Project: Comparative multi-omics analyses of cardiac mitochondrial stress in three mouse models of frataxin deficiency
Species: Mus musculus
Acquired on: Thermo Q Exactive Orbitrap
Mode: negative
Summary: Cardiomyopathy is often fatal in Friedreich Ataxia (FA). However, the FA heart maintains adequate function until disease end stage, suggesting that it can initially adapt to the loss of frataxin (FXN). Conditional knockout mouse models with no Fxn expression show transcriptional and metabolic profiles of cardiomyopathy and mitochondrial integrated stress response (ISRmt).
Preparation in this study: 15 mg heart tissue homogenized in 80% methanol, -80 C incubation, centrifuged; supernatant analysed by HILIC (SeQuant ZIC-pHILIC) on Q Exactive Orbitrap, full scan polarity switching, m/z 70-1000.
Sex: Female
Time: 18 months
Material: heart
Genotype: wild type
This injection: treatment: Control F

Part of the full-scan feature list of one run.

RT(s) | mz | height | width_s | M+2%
489 | 231.036 | 2.2e5 | 26 | -
490 | 89.024 | 2.6e8 | 13 | 1
490 | 247.013 | 6.1e5 | 23 | -
490 | 75.009 | 5.6e5 | 10 | -
490 | 277.024 | 5.2e5 | 18 | -
490 | 125.001 | 3.6e5 | 16 | -
491 | 71.014 | 2.0e5 | 18 | -
494 | 87.009 | 8.0e5 | 141 | -
495 | 182.049 | 2.0e5 | 12 | -
495 | 89.034 | 1.8e5 | 13 | -
497 | 89.024 | 1.8e8 | 11 | -
497 | 165.077 | 5.1e5 | 14 | -
500 | 89.028 | 1.1e6 | 29 | -
501 | 151.026 | 3.0e5 | 4 | -
502 | 116.072 | 4.7e6 | 15 | -
503 | 109.004 | 3.7e6 | 138 | -
503 | 89.046 | 3.3e5 | 10 | -
506 | 114.056 | 1.7e6 | 15 | -
506 | 282.084 | 4.1e5 | 16 | -
507 | 254.015 | 1.7e6 | 30 | -
508 | 130.087 | 5.7e5 | 17 | -
508 | 122.025 | 2.8e5 | 18 | -
510 | 117.019 | 1.3e6 | 7 | -
511 | 146.966 | 1.0e6 | 20 | -
511 | 236.005 | 5.8e5 | 30 | -
511 | 152.002 | 2.9e5 | 16 | -
512 | 222.135 | 3.3e5 | 15 | -
512 | 151.061 | 2.8e5 | 16 | -
512 | 89.003 | 1.8e5 | 9 | -
513 | 214.022 | 4.0e5 | 18 | -
515 | 151.026 | 3.4e6 | 12 | -
516 | 128.035 | 3.1e6 | 134 | -
517 | 90.028 | 1.6e6 | 24 | -
517 | 287.161 | 5.4e5 | 14 | -
517 | 219.977 | 1.9e5 | 20 | -
519 | 299.006 | 2.1e5 | 33 | -
527 | 127.001 | 1.9e5 | 94 | -
529 | 130.087 | 5.1e5 | 83 | -
531 | 220.119 | 4.7e6 | 15 | 1
531 | 146.082 | 2.2e6 | 15 | -
531 | 142.998 | 2.7e5 | 27 | -
532 | 206.103 | 4.2e5 | 13 | -
532 | 218.140 | 4.2e5 | 13 | -
532 | 208.986 | 3.1e5 | 20 | 30
532 | 196.074 | 2.4e5 | 15 | 35
533 | 121.029 | 7.8e5 | 300 | -
533 | 92.975 | 2.2e5 | 715 | -
535 | 146.046 | 1.1e6 | 13 | -
535 | 222.135 | 6.0e5 | 10 | -
535 | 144.030 | 3.0e5 | 16 | -
535 | 89.027 | 1.8e5 | 24 | -
537 | 117.019 | 1.3e6 | 69 | -
537 | 199.072 | 4.7e5 | 13 | -
537 | 173.009 | 4.3e5 | 32 | -
537 | 299.092 | 3.0e5 | 16 | -
537 | 190.036 | 2.1e5 | 24 | -
540 | 180.067 | 2.2e6 | 16 | -
540 | 99.009 | 3.7e5 | 113 | -
541 | 129.019 | 1.1e6 | 83 | -
541 | 226.996 | 1.1e6 | 32 | 31
543 | 180.088 | 2.1e7 | 18 | 1
543 | 156.043 | 1.1e6 | 16 | 30
543 | 120.066 | 4.5e5 | 18 | -
543 | 112.999 | 4.4e5 | 90 | -
544 | 217.003 | 2.9e6 | 88 | -
544 | 201.025 | 1.4e6 | 78 | 14
544 | 202.987 | 2.0e5 | 89 | -
545 | 166.072 | 9.8e5 | 17 | -
546 | 102.020 | 3.1e6 | 7 | 1
546 | 126.905 | 4.3e5 | 27 | -
546 | 174.992 | 2.6e5 | 47 | -
549 | 96.970 | 3.3e5 | 37 | -
549 | 299.006 | 3.0e5 | 37 | -
550 | 124.991 | 6.4e6 | 13 | 5
550 | 189.040 | 2.0e6 | 13 | 1
555 | 112.052 | 1.2e6 | 60 | -
556 | 157.037 | 1.3e6 | 9 | -
556 | 100.004 | 2.8e5 | 179 | -
560 | 157.036 | 1.4e6 | 6 | -
561 | 75.009 | 9.5e5 | 134 | -
561 | 192.088 | 1.8e5 | 13 | -
566 | 181.072 | 7.9e5 | 19 | 2
566 | 217.048 | 5.9e5 | 18 | 34
567 | 244.067 | 2.0e5 | 19 | -
569 | 112.052 | 1.1e6 | 25 | -
573 | 146.966 | 3.0e5 | 40 | -
575 | 89.024 | 1.2e7 | 5 | -
575 | 181.029 | 5.1e5 | 11 | 4
578 | 129.019 | 8.3e5 | 27 | -
579 | 195.044 | 6.8e5 | 13 | 4
581 | 784.149 | 4.2e5 | 13 | 7
581 | 252.066 | 3.4e5 | 14 | -
583 | 215.033 | 8.4e5 | 11 | 31
584 | 101.024 | 4.5e5 | 66 | -
584 | 242.052 | 3.0e5 | 14 | -
585 | 88.004 | 1.0e6 | 102 | -
586 | 88.040 | 2.5e6 | 4 | -
586 | 208.083 | 8.6e5 | 10 | -
588 | 348.087 | 2.7e5 | 11 | -
589 | 283.113 | 7.0e5 | 27 | -
590 | 119.035 | 2.6e6 | 72 | -
591 | 316.116 | 1.5e6 | 15 | 2
591 | 130.051 | 8.0e5 | 10 | -
591 | 239.115 | 2.0e5 | 12 | -
593 | 105.019 | 9.6e5 | 14 | -
593 | 242.080 | 3.8e5 | 13 | -
594 | 387.165 | 7.1e5 | 14 | -
594 | 302.055 | 2.3e5 | 12 | -
595 | 139.984 | 3.0e5 | 14 | -
596 | 88.040 | 3.2e7 | 4 | -
596 | 310.126 | 4.6e5 | 23 | -
596 | 654.339 | 4.2e5 | 14 | 8
596 | 212.065 | 2.9e5 | 31 | -
596 | 228.064 | 1.8e5 | 13 | -
597 | 130.062 | 5.2e7 | 17 | -
597 | 261.131 | 3.3e6 | 14 | 1
597 | 131.065 | 2.4e6 | 17 | -
597 | 392.201 | 1.2e6 | 14 | 2
597 | 785.408 | 3.3e5 | 14 | 7
597 | 209.030 | 2.4e5 | 33 | -
599 | 131.046 | 5.9e5 | 12 | -
599 | 131.059 | 5.5e5 | 17 | -
599 | 166.039 | 4.6e5 | 17 | 36
599 | 523.270 | 2.0e5 | 16 | -
601 | 88.040 | 3.5e7 | 12 | -
601 | 103.040 | 5.4e5 | 25 | -
601 | 130.058 | 2.7e5 | 7 | -
602 | 135.030 | 1.0e6 | 5 | -
602 | 130.057 | 3.1e5 | 18 | -
602 | 145.062 | 2.7e5 | 13 | -
603 | 228.081 | 6.3e5 | 17 | -
603 | 176.056 | 4.1e5 | 12 | -
603 | 107.996 | 1.9e5 | 28 | -
603 | 359.151 | 1.8e5 | 14 | -
605 | 125.018 | 1.0e6 | 18 | -
605 | 113.049 | 2.9e5 | 26 | -
605 | 88.043 | 1.9e5 | 13 | -
606 | 112.052 | 2.7e7 | 22 | -
606 | 118.051 | 1.3e7 | 13 | 1
606 | 116.035 | 5.2e5 | 17 | -
607 | 89.024 | 9.4e6 | 32 | -
607 | 88.004 | 1.0e6 | 23 | -
607 | 122.025 | 3.3e5 | 147 | -
607 | 209.067 | 2.1e5 | 12 | -
608 | 154.062 | 1.2e7 | 16 | -
608 | 117.019 | 1.5e6 | 36 | -
608 | 298.114 | 6.0e5 | 13 | -
608 | 130.087 | 4.9e5 | 37 | -
608 | 74.025 | 4.0e5 | 32 | -
608 | 334.125 | 3.1e5 | 13 | -
609 | 129.019 | 9.8e5 | 36 | -
609 | 112.048 | 2.0e5 | 31 | -
609 | 260.114 | 1.8e5 | 11 | -
611 | 191.020 | 7.9e5 | 50 | -
611 | 110.036 | 5.0e5 | 24 | -
611 | 178.072 | 2.9e5 | 13 | -
611 | 113.024 | 2.3e5 | 55 | -
611 | 112.056 | 1.8e5 | 30 | -
612 | 179.056 | 6.0e5 | 39 | -
612 | 72.993 | 2.3e5 | 96 | -
613 | 126.031 | 1.0e6 | 22 | -
613 | 101.024 | 5.1e5 | 77 | -
613 | 135.971 | 3.6e5 | 91 | -
613 | 287.052 | 2.0e5 | 15 | -
614 | 245.043 | 7.0e6 | 10 | 2
614 | 215.033 | 7.2e5 | 12 | 34
614 | 242.052 | 2.0e5 | 11 | -
615 | 124.007 | 2.2e6 | 4 | -
615 | 155.002 | 2.6e5 | 138 | -
615 | 226.996 | 2.6e5 | 11 | -
618 | 165.040 | 3.2e5 | 23 | -
619 | 135.030 | 7.8e6 | 16 | -
619 | 167.021 | 1.8e6 | 8 | -
619 | 126.003 | 1.4e6 | 4 | -
619 | 108.012 | 1.1e6 | 8 | -
619 | 303.058 | 2.0e5 | 6 | -
620 | 292.036 | 1.0e6 | 10 | 5
620 | 279.053 | 3.4e5 | 6 | -
621 | 79.957 | 5.5e5 | 4 | -
623 | 124.007 | 2.2e8 | 5 | -
623 | 126.003 | 1.1e7 | 5 | -
623 | 128.035 | 2.3e6 | 5 | -
624 | 206.010 | 2.6e5 | 25 | -
625 | 124.002 | 2.4e6 | 6 | -
625 | 146.065 | 7.8e5 | 5 | -
625 | 123.970 | 7.3e5 | 9 | -
625 | 111.020 | 3.5e5 | 20 | -
626 | 88.040 | 2.0e6 | 7 | -
626 | 123.998 | 3.8e5 | 15 | -
627 | 875.093 | 5.4e5 | 13 | -
627 | 811.587 | 2.9e5 | 11 | -
629 | 145.066 | 5.5e5 | 15 | -
629 | 103.040 | 4.6e5 | 18 | -
629 | 936.601 | 3.2e5 | 12 | 30
629 | 249.011 | 2.7e5 | 14 | -
629 | 249.033 | 2.5e5 | 12 | -
630 | 124.007 | 4.1e8 | 14 | 5
630 | 125.010 | 9.3e6 | 16 | 4
630 | 79.957 | 2.1e6 | 11 | -
630 | 876.091 | 5.1e5 | 13 | 16
630 | 250.020 | 4.0e5 | 14 | -
630 | 106.981 | 2.3e5 | 13 | -
631 | 249.022 | 5.1e7 | 14 | 9
631 | 499.051 | 7.7e6 | 13 | 17
631 | 125.007 | 3.2e6 | 16 | 13
631 | 624.065 | 2.6e6 | 13 | 23
631 | 749.079 | 1.8e6 | 13 | 35
631 | 874.094 | 1.4e6 | 14 | -
631 | 125.004 | 1.3e6 | 16 | 30
631 | 374.036 | 6.0e5 | 14 | -
632 | 124.015 | 6.8e5 | 14 | -
632 | 999.108 | 5.5e5 | 14 | -
632 | 271.004 | 5.2e5 | 30 | -
632 | 145.068 | 4.2e5 | 18 | -
632 | 124.017 | 3.7e5 | 13 | -
632 | 145.055 | 3.7e5 | 11 | -
632 | 403.555 | 2.9e5 | 20 | -
632 | 382.074 | 2.2e5 | 12 | -
634 | 145.062 | 6.2e7 | 16 | 1
634 | 146.065 | 3.5e6 | 16 | -
634 | 146.059 | 5.3e5 | 15 | -
634 | 123.995 | 2.8e5 | 7 | -
634 | 125.035 | 2.5e5 | 25 | -
636 | 127.051 | 2.0e6 | 16 | -
636 | 270.076 | 9.1e5 | 14 | -
636 | 109.041 | 4.4e5 | 448 | -
636 | 291.131 | 2.0e5 | 12 | -
637 | 129.019 | 7.8e5 | 18 | -
637 | 129.039 | 5.3e5 | 9 | -
638 | 116.035 | 5.6e5 | 20 | -
639 | 137.036 | 2.1e5 | 434 | -
639 | 100.004 | 2.0e5 | 431 | -
640 | 128.035 | 1.1e7 | 35 | -
640 | 119.976 | 3.2e5 | 11 | -
641 | 103.040 | 4.5e5 | 26 | -
643 | 89.024 | 7.0e6 | 7 | -
643 | 74.025 | 2.6e6 | 4 | -
643 | 75.009 | 7.7e5 | 39 | -
644 | 119.976 | 5.5e5 | 12 | -
644 | 468.139 | 3.6e5 | 10 | -
645 | 89.024 | 7.5e6 | 35 | -
645 | 134.895 | 1.7e6 | 22 | -
645 | 136.891 | 5.7e5 | 22 | -
645 | 181.038 | 4.2e5 | 10 | -
645 | 135.895 | 2.4e5 | 22 | -
646 | 135.030 | 1.2e6 | 19 | -
646 | 242.034 | 4.4e5 | 8 | -
646 | 308.099 | 2.6e5 | 7 | -
647 | 379.101 | 1.8e6 | 10 | 31
647 | 179.056 | 8.8e5 | 11 | -
647 | 173.009 | 8.4e5 | 19 | -
647 | 787.115 | 7.3e5 | 11 | 10
647 | 294.083 | 5.6e5 | 8 | -
647 | 209.030 | 3.5e5 | 24 | -
647 | 228.993 | 3.2e5 | 20 | -
647 | 166.029 | 2.8e5 | 16 | -
649 | 662.101 | 3.7e6 | 13 | 6
649 | 99.009 | 3.2e5 | 24 | -
650 | 74.025 | 1.3e7 | 6 | -
650 | 131.046 | 1.2e7 | 12 | -
650 | 540.053 | 1.6e6 | 12 | 3
650 | 113.036 | 1.0e6 | 12 | -
650 | 114.020 | 6.9e5 | 19 | -
650 | 111.020 | 3.6e5 | 409 | -
650 | 167.023 | 2.7e5 | 11 | -
650 | 662.602 | 2.2e5 | 10 | -
651 | 698.078 | 2.2e6 | 12 | 33
652 | 195.051 | 2.7e6 | 16 | 2
652 | 208.934 | 1.2e6 | 11 | -
652 | 576.030 | 7.9e5 | 11 | 33
652 | 125.001 | 2.6e5 | 12 | -
652 | 993.654 | 2.3e5 | 10 | -
652 | 202.978 | 2.2e5 | 8 | -
652 | 211.001 | 2.2e5 | 12 | -
653 | 74.025 | 1.4e7 | 16 | 1
653 | 129.019 | 1.8e6 | 26 | -
653 | 191.020 | 1.7e6 | 25 | -
653 | 147.030 | 1.5e6 | 20 | -
653 | 226.996 | 9.6e5 | 20 | -
653 | 210.931 | 5.2e5 | 11 | -
653 | 318.076 | 4.6e5 | 10 | -
653 | 154.062 | 4.1e5 | 18 | -
653 | 145.014 | 4.1e5 | 23 | -
653 | 130.957 | 3.3e5 | 13 | -
653 | 275.054 | 2.0e5 | 13 | -
653 | 229.083 | 1.8e5 | 14 | -
655 | 104.035 | 4.8e6 | 5 | -
655 | 165.040 | 2.2e6 | 14 | -
655 | 96.970 | 2.1e6 | 18 | -
655 | 377.085 | 1.2e6 | 13 | 34
655 | 98.967 | 7.1e5 | 17 | -
655 | 146.046 | 5.9e5 | 12 | -
655 | 225.099 | 3.5e5 | 11 | -
655 | 156.043 | 1.9e5 | 13 | -
656 | 214.049 | 2.3e6 | 11 | -
656 | 87.009 | 6.1e5 | 36 | -
656 | 307.115 | 5.6e5 | 11 | -
657 | 80.917 | 5.4e5 | 12 | -
657 | 78.919 | 4.6e5 | 12 | -
658 | 424.033 | 8.9e5 | 7 | -
658 | 210.065 | 4.4e5 | 7 | -
658 | 305.045 | 2.4e5 | 23 | -
658 | 105.039 | 2.0e5 | 11 | -
658 | 254.015 | 1.8e5 | 7 | -
660 | 174.088 | 2.5e6 | 19 | -
660 | 88.004 | 1.1e6 | 37 | -
660 | 131.082 | 7.7e5 | 6 | -
660 | 471.070 | 5.7e5 | 8 | -
660 | 133.052 | 3.9e5 | 432 | -
660 | 360.087 | 2.8e5 | 11 | -
660 | 404.014 | 2.6e5 | 10 | -
660 | 561.111 | 2.5e5 | 7 | -
661 | 427.980 | 3.7e5 | 7 | -
661 | 425.982 | 3.5e5 | 7 | -
662 | 110.025 | 3.6e5 | 346 | -
662 | 382.033 | 2.4e5 | 12 | -
662 | 521.151 | 2.3e5 | 14 | -
663 | 664.117 | 7.1e6 | 13 | 6
663 | 88.040 | 9.8e5 | 6 | -
663 | 538.083 | 4.4e5 | 13 | -
663 | 73.794 | 3.0e5 | 13 | -
664 | 693.118 | 7.7e6 | 12 | 6
664 | 121.029 | 6.9e5 | 30 | -
664 | 77.016 | 3.2e5 | 12 | -
664 | 86.516 | 2.2e5 | 7 | -
665 | 101.024 | 3.9e5 | 5 | -
665 | 445.981 | 2.7e5 | 13 | -
667 | 346.056 | 7.8e7 | 14 | 2
667 | 131.082 | 7.9e5 | 13 | -
667 | 102.020 | 2.3e5 | 388 | -
668 | 78.958 | 1.8e5 | 10 | -
669 | 116.035 | 5.9e5 | 47 | -
669 | 428.058 | 2.2e5 | 13 | -
670 | 529.122 | 3.2e5 | 11 | -
671 | 89.024 | 6.2e6 | 16 | -
671 | 168.043 | 9.9e5 | 12 | -
671 | 110.025 | 3.8e5 | 14 | -
673 | 242.080 | 1.8e6 | 12 | -
673 | 103.040 | 4.5e5 | 55 | -
673 | 228.064 | 2.3e5 | 12 | -
674 | 377.113 | 7.5e5 | 12 | 4
675 | 653.139 | 1.9e6 | 11 | 6
677 | 122.025 | 3.6e5 | 20 | -
679 | 306.076 | 2.0e7 | 14 | 4
680 | 613.160 | 4.1e5 | 11 | 9
683 | 431.091 | 2.4e5 | 13 | -
685 | 195.051 | 1.8e6 | 13 | -
685 | 324.094 | 8.9e5 | 13 | 3
685 | 175.025 | 7.5e5 | 8 | -
685 | 328.058 | 2.9e5 | 14 | -
686 | 493.109 | 2.0e5 | 13 | -
687 | 88.004 | 1.3e6 | 16 | -
687 | 146.092 | 4.1e5 | 11 | -
687 | 104.035 | 2.2e5 | 27 | -
689 | 129.039 | 8.4e5 | 10 | -
689 | 196.028 | 3.9e5 | 13 | -
689 | 245.971 | 2.6e5 | 16 | -
689 | 137.024 | 2.5e5 | 287 | 11
689 | 593.144 | 1.9e5 | 13 | -
691 | 146.046 | 1.5e8 | 8 | 1
691 | 102.056 | 3.5e6 | 13 | -
691 | 315.081 | 1.2e6 | 12 | -
691 | 147.043 | 5.4e5 | 13 | -
691 | 304.079 | 2.4e5 | 12 | -
691 | 331.046 | 2.0e5 | 13 | -
691 | 293.099 | 2.0e5 | 11 | -
691 | 168.027 | 2.0e5 | 17 | -
692 | 308.099 | 5.3e5 | 10 | -
693 | 128.035 | 1.4e7 | 37 | -
693 | 286.060 | 6.5e6 | 13 | 5
693 | 166.018 | 4.6e5 | 13 | -
694 | 74.025 | 8.2e5 | 72 | -
694 | 112.999 | 4.4e5 | 13 | -
695 | 133.034 | 4.8e5 | 4 | -
697 | 382.550 | 1.9e6 | 16 | -
697 | 101.024 | 6.2e5 | 34 | -
697 | 272.054 | 4.5e5 | 11 | -
698 | 89.024 | 5.5e6 | 7 | -
698 | 121.029 | 1.3e6 | 37 | -
698 | 766.107 | 3.9e5 | 16 | -
698 | 301.065 | 3.4e5 | 6 | -
698 | 160.061 | 1.9e5 | 15 | -
699 | 132.030 | 5.2e7 | 6 | -
699 | 547.121 | 3.9e5 | 12 | -
699 | 126.031 | 3.6e5 | 139 | -
699 | 229.083 | 2.5e5 | 16 | -
700 | 267.072 | 1.8e5 | 16 | -
702 | 165.019 | 3.6e6 | 16 | -
702 | 132.025 | 4.1e5 | 6 | -
702 | 620.137 | 2.2e5 | 10 | -
702 | 131.990 | 1.8e5 | 11 | -
703 | 122.025 | 3.5e5 | 9 | -
703 | 326.110 | 2.0e5 | 262 | -
704 | 132.030 | 6.2e7 | 11 | 1
704 | 88.040 | 1.3e6 | 28 | -
704 | 115.004 | 8.0e5 | 16 | -
704 | 253.050 | 2.4e5 | 15 | -
706 | 231.062 | 2.5e5 | 12 | -
706 | 133.027 | 2.2e5 | 16 | -
706 | 231.955 | 2.0e5 | 15 | -
